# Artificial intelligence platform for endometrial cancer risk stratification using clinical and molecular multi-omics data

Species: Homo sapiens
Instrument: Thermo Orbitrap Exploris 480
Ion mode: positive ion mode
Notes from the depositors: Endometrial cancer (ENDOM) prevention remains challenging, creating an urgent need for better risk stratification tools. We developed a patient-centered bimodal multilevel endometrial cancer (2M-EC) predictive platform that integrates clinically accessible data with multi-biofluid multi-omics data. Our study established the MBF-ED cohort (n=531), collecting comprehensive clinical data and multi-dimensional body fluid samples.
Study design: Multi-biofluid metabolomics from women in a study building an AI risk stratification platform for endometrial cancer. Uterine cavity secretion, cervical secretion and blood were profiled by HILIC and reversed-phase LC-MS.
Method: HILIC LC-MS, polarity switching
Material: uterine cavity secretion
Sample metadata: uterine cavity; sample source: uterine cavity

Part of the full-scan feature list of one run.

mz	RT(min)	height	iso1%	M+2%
500.179	4.33	1.0e6	28	-
713.782	4.33	8.2e5	118	-
1039.642	4.33	6.5e5	109	-
141.114	4.33	6.3e5	-	-
568.264	4.33	6.0e5	-	-
266.075	4.35	6.3e6	11	-
384.169	4.35	5.6e6	17	-
406.151	4.35	3.2e6	20	-
524.299	4.35	3.0e6	34	-
422.125	4.35	2.2e6	22	13
583.255	4.35	1.8e6	39	-
478.198	4.35	1.5e6	36	-
85.028	4.35	1.4e6	-	-
130.098	4.35	1.2e6	-	-
112.087	4.35	5.7e5	-	-
282.049	4.36	4.1e6	10	-
306.102	4.36	3.5e6	15	-
319.165	4.36	2.7e6	17	-
274.073	4.36	2.5e6	11	-
332.243	4.36	2.3e6	20	-
339.290	4.36	1.1e6	-	-
100.022	4.36	7.5e5	-	-
252.090	4.36	6.8e5	-	-
450.177	4.37	3.4e6	23	-
246.162	4.37	2.0e6	-	-
290.046	4.37	6.3e5	-	-
466.151	4.38	3.1e6	19	15
728.457	4.38	7.1e5	115	-
361.274	4.39	1.5e6	22	-
698.229	4.39	6.7e5	46	-
341.305	4.40	4.9e6	29	-
603.293	4.40	3.2e6	-	-
510.177	4.40	2.3e6	28	15
494.203	4.40	2.2e6	26	8
645.299	4.40	9.5e5	35	-
639.291	4.40	8.6e5	28	-
601.335	4.40	8.1e5	42	-
199.181	4.40	5.7e5	-	-
583.324	4.41	5.3e6	33	9
623.317	4.41	2.3e6	38	-
643.286	4.41	1.1e6	38	-
621.303	4.41	1.1e6	32	-
565.314	4.41	9.0e5	30	-
209.079	4.41	7.8e5	-	-
661.273	4.41	6.8e5	-	-
723.402	4.41	6.2e5	55	-
725.417	4.41	6.0e5	-	-
516.248	4.42	7.1e6	25	5
85.029	4.42	6.1e6	3	-
187.097	4.42	3.1e6	-	-
554.203	4.42	2.0e6	28	14
538.230	4.42	1.5e6	30	-
581.309	4.42	8.4e5	35	-
196.095	4.42	6.1e5	-	-
598.230	4.44	1.5e6	23	-
638.403	4.44	1.2e6	34	-
560.274	4.45	6.4e6	27	7
268.153	4.45	1.7e6	14	-
697.386	4.45	1.0e6	30	-
582.256	4.45	9.6e5	-	-
71.061	4.45	8.6e5	-	-
579.293	4.45	7.2e5	25	-
649.251	4.45	5.7e5	30	-
246.157	4.46	1.7e6	-	-
337.274	4.46	5.9e5	-	-
604.300	4.47	5.0e6	29	7
555.293	4.47	1.1e6	34	-
313.274	4.47	1.1e6	19	-
636.388	4.47	8.0e5	38	-
626.282	4.47	5.8e5	-	-
226.083	4.48	1.1e6	-	-
642.256	4.48	9.9e5	26	14
648.327	4.49	3.9e6	33	10
315.134	4.49	1.5e6	20	-
610.372	4.49	1.5e6	28	-
118.086	4.50	2.5e6	-	-
417.333	4.50	7.8e5	26	-
686.282	4.50	6.7e5	33	-
692.353	4.51	2.4e6	30	9
274.166	4.51	1.5e6	13	-
134.118	4.52	1.7e6	-	-
194.104	4.52	9.0e5	-	-
326.146	4.52	8.2e5	-	-
258.132	4.52	6.9e5	-	-
173.129	4.52	5.9e5	-	-
302.197	4.54	3.7e6	16	-
736.379	4.54	1.3e6	36	16
180.102	4.54	7.0e5	-	-
780.404	4.54	6.6e5	36	-
120.080	4.55	4.4e6	-	-
85.076	4.55	2.2e6	-	-
126.066	4.55	1.3e6	-	-
110.071	4.55	7.4e5	-	-
229.065	4.56	1.8e6	10	-
99.092	4.57	4.9e6	6	-
639.542	4.57	7.4e5	45	-
281.107	4.58	3.8e6	11	5
186.076	4.58	1.2e6	-	-
226.025	4.58	9.5e5	-	-
237.117	4.58	8.6e5	-	-
647.272	4.58	8.0e5	51	-
303.089	4.58	5.8e5	-	-
210.050	4.59	2.6e6	-	-
107.049	4.59	1.3e6	-	-
204.087	4.59	1.2e6	-	-
198.043	4.59	1.0e6	-	-
138.055	4.59	9.2e5	-	-
104.058	4.59	7.7e5	-	-
260.054	4.60	5.0e6	8	8
118.086	4.60	4.1e6	-	-
149.060	4.60	2.9e6	12	-
131.049	4.60	1.7e6	-	-
252.171	4.60	1.3e6	17	-
128.101	4.60	9.0e5	-	-
626.326	4.60	6.3e5	-	-
509.336	4.60	6.2e5	-	-
99.092	4.61	5.1e6	-	-
286.091	4.61	1.6e6	13	-
89.035	4.61	1.6e6	-	-
302.064	4.61	1.5e6	15	-
144.081	4.61	1.3e6	-	-
458.348	4.61	1.2e6	29	-
91.054	4.61	1.1e6	-	-
159.092	4.62	3.2e6	12	-
170.060	4.62	1.6e6	-	-
249.062	4.62	1.5e6	13	-
631.241	4.62	7.2e5	49	-
196.108	4.64	5.6e6	12	-
146.060	4.64	5.5e6	12	-
118.065	4.64	3.7e6	8	-
231.091	4.64	2.1e6	11	13
144.113	4.64	1.2e6	-	-
132.081	4.64	8.3e5	-	-
253.110	4.64	8.2e5	-	-
331.165	4.65	5.8e6	19	3
197.176	4.65	2.0e6	-	-
174.055	4.65	1.1e6	-	-
253.056	4.65	8.3e5	-	-
505.211	4.65	6.4e5	-	-
210.096	4.65	6.4e5	-	-
193.069	4.65	6.3e5	-	-
277.176	4.65	5.5e5	-	-
497.343	4.66	7.1e5	-	-
518.322	4.66	6.4e5	-	-
299.140	4.66	6.2e5	-	-
120.044	4.66	6.1e5	-	-
297.155	4.67	2.0e6	13	14
72.081	4.67	5.7e5	-	-
296.245	4.67	5.7e5	-	-
192.066	4.68	6.1e6	-	-
209.092	4.68	5.7e6	-	-
94.065	4.68	2.8e6	5	-
136.076	4.68	1.3e6	-	-
314.181	4.68	1.1e6	-	-
344.037	4.68	8.5e5	-	-
319.137	4.69	6.6e6	15	-
284.099	4.69	5.0e6	11	-
335.110	4.69	4.0e6	15	8
589.173	4.69	1.6e6	24	-
200.176	4.69	1.5e6	14	-
175.119	4.69	9.9e5	-	-
246.096	4.69	7.7e5	-	-
174.039	4.69	6.6e5	-	-
611.155	4.69	6.3e5	-	-
85.029	4.70	6.2e6	6	-
173.081	4.70	3.0e6	11	-
358.208	4.70	1.8e6	20	-
341.181	4.70	1.5e6	-	-
254.137	4.70	7.3e5	-	-
84.081	4.71	2.8e6	-	-
379.137	4.72	4.8e6	18	9
328.063	4.72	1.4e6	-	-
456.332	4.72	1.2e6	35	-
274.202	4.72	1.1e6	12	-
363.163	4.73	5.2e6	18	-
655.238	4.73	2.4e6	42	10
291.084	4.73	2.4e6	11	-
176.066	4.73	2.1e6	8	-
82.065	4.73	6.1e5	-	-
423.163	4.75	4.6e6	18	7
407.189	4.75	3.4e6	18	-
671.212	4.75	1.3e6	40	-
87.100	4.76	4.7e6	-	-
467.189	4.76	3.0e6	20	6
275.111	4.77	5.7e6	10	-
402.234	4.77	2.8e6	19	-
158.118	4.77	2.5e6	12	-
451.215	4.77	2.2e6	24	-
512.416	4.77	1.9e6	24	-
556.442	4.77	1.9e6	36	-
600.469	4.77	1.9e6	37	-
227.187	4.77	1.5e6	18	-
253.129	4.77	1.5e6	-	-
468.390	4.77	1.1e6	-	-
385.207	4.77	1.0e6	-	-
183.077	4.77	9.2e5	-	-
310.134	4.77	7.8e5	-	-
645.498	4.77	6.5e5	-	-
424.363	4.77	6.2e5	-	-
165.066	4.77	6.0e5	-	-
